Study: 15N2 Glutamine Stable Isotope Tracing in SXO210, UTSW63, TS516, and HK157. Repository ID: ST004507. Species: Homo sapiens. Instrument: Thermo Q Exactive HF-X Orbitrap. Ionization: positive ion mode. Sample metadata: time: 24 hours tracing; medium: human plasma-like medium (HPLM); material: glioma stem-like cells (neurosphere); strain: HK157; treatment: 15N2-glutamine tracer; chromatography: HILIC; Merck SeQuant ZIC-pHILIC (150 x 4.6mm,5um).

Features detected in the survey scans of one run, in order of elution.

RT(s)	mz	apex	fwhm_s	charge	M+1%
344	260.906	3.4e4	14	-	-
344	197.967	2.4e4	25	-	-
345	306.857	6.0e4	16	-	-
345	227.084	5.0e4	6	-	-
345	118.064	4.9e4	10	-	-
345	178.873	4.6e4	19	-	-
345	170.125	3.9e4	7	-	-
345	332.894	2.5e4	7	-	-
345	74.108	2.5e4	8	-	-
347	356.855	2.6e4	5	-	-
347	309.126	2.2e4	8	-	-
348	118.122	2.3e5	33	-	-
348	353.115	7.2e4	11	-	-
348	132.065	4.5e4	45	-	-
348	170.089	3.9e4	14	-	-
348	351.842	3.8e4	21	-	-
348	176.029	2.9e4	4	-	-
348	144.065	2.5e4	22	-	-
349	164.091	8.1e4	8	-	-
350	189.969	3.6e4	13	-	-
350	335.868	3.4e4	20	-	-
350	109.076	3.2e4	33	-	-
350	367.817	2.9e4	13	-	-
350	109.101	2.1e4	42	-	-
351	140.002	3.5e5	7	-	-
351	266.876	2.7e4	11	-	-
351	354.874	2.4e4	12	-	-
352	208.918	1.3e5	8	-	-
352	170.096	4.3e4	39	-	-
352	179.907	3.8e4	12	-	-
352	370.848	3.7e4	9	-	-
352	333.888	3.0e4	7	-	-
352	208.118	2.9e4	15	-	-
352	314.882	2.6e4	8	-	-
352	232.936	2.5e4	8	-	-
352	125.939	2.4e4	7	-	-
354	123.941	3.5e5	9	-	-
354	293.895	8.3e4	7	-	-
354	309.869	8.1e4	7	-	-
354	192.944	6.5e4	7	-	-
354	163.933	5.2e4	13	-	-
354	248.910	5.1e4	11	-	-
354	264.884	4.4e4	8	-	-
354	141.913	4.3e4	13	-	-
354	394.846	3.5e4	6	-	-
354	184.003	3.2e4	9	-	-
354	325.843	3.1e4	6	-	-
354	420.005	3.0e4	6	-	-
354	265.955	2.9e4	11	-	-
354	290.920	2.8e4	7	-	-
354	240.866	2.7e4	7	-	-
354	148.993	2.6e4	11	-	-
354	349.861	2.4e4	8	-	-
354	282.850	2.2e4	7	-	-
354	253.923	2.1e4	19	-	-
355	248.149	1.6e5	9	-	-
355	104.107	1.4e5	33	-	-
355	224.891	7.4e4	7	-	-
355	330.856	3.9e4	7	-	-
355	245.936	3.8e4	14	-	-
355	269.897	3.5e4	22	-	-
355	319.054	3.5e4	14	-	-
355	85.076	3.3e4	41	-	-
355	225.029	2.6e4	7	-	-
355	345.883	2.3e4	14	-	-
355	335.028	2.2e4	11	-	-
355	301.845	2.2e4	22	-	-
356	139.098	7.8e4	13	-	-
356	205.943	3.9e4	18	-	-
359	111.039	2.6e4	28	-	-
361	101.107	7.8e4	27	-	-
361	96.928	4.2e4	16	-	-
361	332.894	2.8e4	11	-	-
361	360.956	2.5e4	18	-	-
362	184.920	1.6e5	32	-	-
362	266.074	4.2e4	11	-	-
362	244.092	3.3e4	9	-	-
362	428.796	2.6e4	6	-	-
363	152.055	3.9e4	12	-	-
363	124.087	2.2e4	29	-	-
364	282.048	3.1e4	8	-	-
364	364.842	2.7e4	26	-	-
365	287.016	2.8e4	8	-	-
365	370.998	2.1e4	11	-	-
365	220.971	2.1e4	18	-	-
367	157.170	2.7e5	68	-	-
367	146.060	6.6e4	12	-	-
367	118.065	6.4e4	9	-	-
367	144.081	4.3e4	9	-	-
367	190.012	4.1e4	7	-	-
367	159.091	3.0e4	11	-	-
367	145.097	2.5e4	25	-	-
367	193.002	2.2e4	33	-	-
367	144.960	2.2e4	9	-	-
368	249.061	1.6e5	11	1	11
368	265.034	1.3e5	9	1	11
368	200.175	4.8e4	14	-	-
368	281.008	3.0e4	11	-	-
368	277.014	2.9e4	8	-	-
368	174.038	2.7e4	8	-	-
